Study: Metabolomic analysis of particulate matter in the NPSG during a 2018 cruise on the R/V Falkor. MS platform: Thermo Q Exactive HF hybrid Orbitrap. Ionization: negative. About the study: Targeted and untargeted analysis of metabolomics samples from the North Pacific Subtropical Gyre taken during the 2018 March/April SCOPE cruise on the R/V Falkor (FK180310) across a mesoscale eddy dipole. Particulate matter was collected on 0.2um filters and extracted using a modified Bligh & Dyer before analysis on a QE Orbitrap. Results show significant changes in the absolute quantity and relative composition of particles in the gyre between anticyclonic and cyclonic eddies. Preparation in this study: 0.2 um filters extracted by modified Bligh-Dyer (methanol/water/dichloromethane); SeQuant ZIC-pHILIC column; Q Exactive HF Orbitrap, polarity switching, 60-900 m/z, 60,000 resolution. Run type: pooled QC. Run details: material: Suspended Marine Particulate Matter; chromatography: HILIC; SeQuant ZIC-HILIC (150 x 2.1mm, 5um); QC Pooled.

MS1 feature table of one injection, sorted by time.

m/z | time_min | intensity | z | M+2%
82.029 | 2.41 | 4.3e5 | - | -
111.055 | 2.41 | 2.7e5 | - | -
114.019 | 2.41 | 2.1e5 | - | -
122.035 | 2.41 | 2.1e5 | - | -
108.019 | 2.41 | 1.7e5 | - | -
60.974 | 2.41 | 1.6e5 | - | -
111.019 | 2.41 | 1.6e5 | - | -
96.056 | 2.41 | 1.5e5 | - | -
111.044 | 2.41 | 1.4e5 | - | -
149.046 | 2.41 | 1.3e5 | - | -
336.327 | 2.41 | 1.3e5 | - | -
249.098 | 2.41 | 1.2e5 | - | -
60.967 | 2.43 | 6.0e5 | - | -
85.998 | 2.43 | 4.3e5 | - | -
122.966 | 2.43 | 2.2e5 | - | -
99.019 | 2.43 | 2.0e5 | - | -
95.024 | 2.43 | 1.9e5 | - | -
117.928 | 2.43 | 1.6e5 | - | -
96.959 | 2.43 | 1.3e5 | - | -
246.930 | 2.43 | 1.2e5 | - | -
299.114 | 2.43 | 1.1e5 | - | -
61.005 | 2.44 | 1.3e5 | - | -
243.160 | 2.44 | 8.6e4 | - | -
61.009 | 2.46 | 1.8e5 | - | -
261.135 | 2.47 | 1.2e5 | - | -
125.899 | 2.47 | 1.0e5 | - | -
122.060 | 2.49 | 1.0e5 | - | -
124.998 | 2.50 | 1.1e5 | - | -
305.124 | 2.50 | 1.1e5 | - | -
238.948 | 2.52 | 9.7e4 | - | -
203.056 | 2.52 | 7.5e4 | - | -
120.056 | 2.53 | 4.7e5 | - | -
121.051 | 2.53 | 4.4e5 | - | -
121.028 | 2.53 | 4.2e5 | - | -
133.051 | 2.53 | 2.7e5 | - | -
122.035 | 2.53 | 2.1e5 | - | -
257.140 | 2.53 | 1.4e5 | - | -
301.129 | 2.53 | 1.2e5 | - | -
84.008 | 2.55 | 1.4e5 | - | -
235.082 | 2.55 | 1.2e5 | - | -
365.182 | 2.55 | 8.5e4 | - | -
103.039 | 2.56 | 1.3e5 | - | -
66.009 | 2.56 | 1.2e5 | - | -
60.974 | 2.56 | 1.1e5 | - | -
100.039 | 2.56 | 1.0e5 | - | -
293.176 | 2.58 | 1.9e5 | - | -
60.974 | 2.58 | 1.6e5 | - | -
185.118 | 2.58 | 9.9e4 | - | -
61.027 | 2.59 | 2.6e5 | - | -
60.979 | 2.59 | 2.3e5 | - | -
243.087 | 2.59 | 1.2e5 | - | -
110.035 | 2.59 | 1.1e5 | - | -
301.166 | 2.59 | 9.9e4 | - | -
186.113 | 2.61 | 1.9e5 | - | -
349.187 | 2.61 | 1.5e5 | - | -
61.009 | 2.61 | 1.5e5 | - | -
260.122 | 2.61 | 1.2e5 | - | -
60.016 | 2.61 | 9.8e4 | - | -
227.325 | 2.62 | 1.5e5 | - | -
130.040 | 2.64 | 5.3e5 | - | -
219.175 | 2.64 | 4.7e5 | 1 | -
245.139 | 2.64 | 1.7e5 | - | -
162.066 | 2.64 | 1.4e5 | - | -
246.930 | 2.64 | 1.2e5 | - | -
169.086 | 2.64 | 1.1e5 | - | -
119.034 | 2.65 | 1.7e5 | - | -
329.161 | 2.65 | 1.2e5 | - | -
122.966 | 2.65 | 1.2e5 | - | -
261.098 | 2.65 | 1.1e5 | - | -
389.182 | 2.67 | 1.3e5 | - | -
166.050 | 2.67 | 1.2e5 | - | -
213.073 | 2.67 | 1.0e5 | - | -
168.004 | 2.68 | 1.8e5 | - | -
249.098 | 2.68 | 1.5e5 | - | -
199.134 | 2.68 | 1.1e5 | - | -
96.984 | 2.68 | 9.6e4 | - | -
60.870 | 2.73 | 4.6e5 | - | -
61.027 | 2.73 | 2.8e5 | - | -
124.998 | 2.73 | 1.5e5 | - | -
325.185 | 2.73 | 1.2e5 | - | -
225.113 | 2.73 | 9.5e4 | - | -
96.959 | 2.75 | 4.6e5 | - | -
363.166 | 2.75 | 1.5e5 | - | -
373.187 | 2.75 | 1.4e5 | - | -
311.169 | 2.75 | 1.4e5 | - | -
157.086 | 2.76 | 1.3e5 | - | -
299.114 | 2.76 | 9.0e4 | - | -
118.040 | 2.78 | 2.7e5 | - | -
227.329 | 2.78 | 2.1e5 | - | -
293.125 | 2.78 | 1.2e5 | - | -
239.140 | 2.78 | 9.3e4 | - | -
125.035 | 2.79 | 1.8e5 | - | -
146.071 | 2.79 | 1.4e5 | - | -
144.056 | 2.79 | 1.1e5 | - | -
290.133 | 2.79 | 1.1e5 | - | -
140.009 | 2.79 | 9.1e4 | - | -
78.918 | 2.81 | 1.4e5 | - | -
121.065 | 2.81 | 9.1e4 | - | -
235.082 | 2.82 | 1.2e5 | - | -
345.156 | 2.82 | 1.1e5 | - | -
111.044 | 2.82 | 8.4e4 | - | -
138.066 | 2.84 | 1.5e5 | - | -
95.024 | 2.84 | 1.3e5 | - | -
299.150 | 2.84 | 1.3e5 | - | -
231.124 | 2.84 | 9.8e4 | - | -
238.948 | 2.84 | 8.9e4 | - | -
172.976 | 2.85 | 1.1e5 | - | -
205.108 | 2.85 | 1.1e5 | - | -
60.974 | 2.87 | 1.8e5 | - | -
128.034 | 2.87 | 9.3e4 | - | -
285.135 | 2.88 | 1.4e5 | - | -
215.165 | 2.90 | 1.6e5 | - | -
103.039 | 2.90 | 1.6e5 | - | -
189.113 | 2.90 | 1.1e5 | - | -
111.055 | 2.91 | 1.7e5 | - | -
287.114 | 2.91 | 1.7e5 | - | -
290.133 | 2.91 | 1.4e5 | - | -
99.019 | 2.91 | 1.2e5 | - | -
61.115 | 2.93 | 6.0e5 | - | -
560.876 | 2.93 | 2.6e5 | - | -
169.086 | 2.93 | 1.4e5 | - | -
84.008 | 2.93 | 1.1e5 | - | -
127.075 | 2.93 | 1.1e5 | - | -
428.837 | 2.93 | 1.0e5 | - | -
122.035 | 2.94 | 1.2e5 | - | -
193.066 | 2.94 | 1.2e5 | - | -
345.156 | 2.96 | 1.2e5 | - | -
260.123 | 2.96 | 1.1e5 | - | -
134.981 | 2.96 | 1.1e5 | - | -
122.966 | 2.96 | 9.3e4 | - | -
562.874 | 2.97 | 1.6e5 | - | -
198.078 | 2.97 | 1.3e5 | - | -
117.091 | 2.97 | 1.0e5 | - | -
277.166 | 2.97 | 8.8e4 | - | -
111.044 | 2.99 | 1.4e5 | - | -
125.899 | 2.99 | 1.3e5 | - | -
283.119 | 2.99 | 9.1e4 | - | -
61.003 | 3.00 | 2.7e5 | - | -
123.901 | 3.00 | 2.5e5 | - | -
305.124 | 3.00 | 2.1e5 | - | -
101.023 | 3.00 | 1.4e5 | - | -
293.124 | 3.00 | 1.1e5 | - | -
60.967 | 3.02 | 5.1e5 | - | -
227.092 | 3.02 | 1.4e5 | - | -
111.019 | 3.02 | 9.6e4 | - | -
125.060 | 3.04 | 1.1e5 | - | -
133.991 | 3.05 | 1.3e5 | - | -
126.904 | 3.07 | 2.1e5 | - | -
101.034 | 3.07 | 9.0e4 | - | -
261.135 | 3.08 | 1.3e5 | - | -
133.984 | 3.08 | 9.0e4 | - | -
95.024 | 3.10 | 1.6e5 | - | -
336.328 | 3.10 | 1.4e5 | - | -
389.182 | 3.10 | 1.4e5 | - | -
357.192 | 3.10 | 9.8e4 | - | -
196.910 | 3.11 | 5.1e5 | - | -
198.923 | 3.11 | 1.7e5 | - | -
243.087 | 3.11 | 1.4e5 | - | -
137.035 | 3.13 | 4.1e5 | - | -
93.045 | 3.13 | 2.3e5 | - | -
227.201 | 3.13 | 1.3e5 | - | -
124.998 | 3.13 | 1.2e5 | - | -
169.069 | 3.14 | 1.6e5 | - | -
389.219 | 3.14 | 9.3e4 | - | -
167.071 | 3.14 | 9.0e4 | - | -
108.055 | 3.16 | 8.7e4 | - | -
131.035 | 3.17 | 4.1e5 | - | -
130.040 | 3.17 | 3.8e5 | - | -
118.040 | 3.17 | 3.6e5 | - | -
150.066 | 3.17 | 3.2e5 | - | -
171.067 | 3.17 | 3.2e5 | - | -
133.051 | 3.17 | 2.5e5 | - | -
110.035 | 3.17 | 2.5e5 | - | -
66.009 | 3.17 | 2.0e5 | - | -
147.067 | 3.17 | 1.9e5 | - | -
108.019 | 3.17 | 1.8e5 | - | -
134.071 | 3.17 | 1.8e5 | - | -
99.019 | 3.17 | 1.6e5 | - | -
162.066 | 3.17 | 1.4e5 | - | -
246.930 | 3.17 | 1.2e5 | - | -
183.066 | 3.17 | 1.0e5 | - | -
82.029 | 3.19 | 4.1e5 | - | -
82.040 | 3.19 | 4.0e5 | - | -
65.997 | 3.19 | 3.5e5 | - | -
148.051 | 3.19 | 3.5e5 | - | -
111.055 | 3.19 | 2.1e5 | - | -
138.066 | 3.19 | 2.0e5 | - | -
124.051 | 3.19 | 1.9e5 | - | -
122.035 | 3.19 | 1.5e5 | - | -
61.005 | 3.19 | 1.3e5 | - | -
100.039 | 3.19 | 1.3e5 | - | -
144.056 | 3.19 | 1.2e5 | - | -
198.078 | 3.19 | 1.1e5 | - | -
213.073 | 3.19 | 1.1e5 | - | -
134.035 | 3.20 | 3.4e5 | - | -
60.974 | 3.20 | 1.7e5 | - | -
200.173 | 3.20 | 1.5e5 | - | -
111.044 | 3.20 | 1.4e5 | - | -
157.015 | 3.22 | 1.5e5 | - | -
101.034 | 3.22 | 1.4e5 | - | -
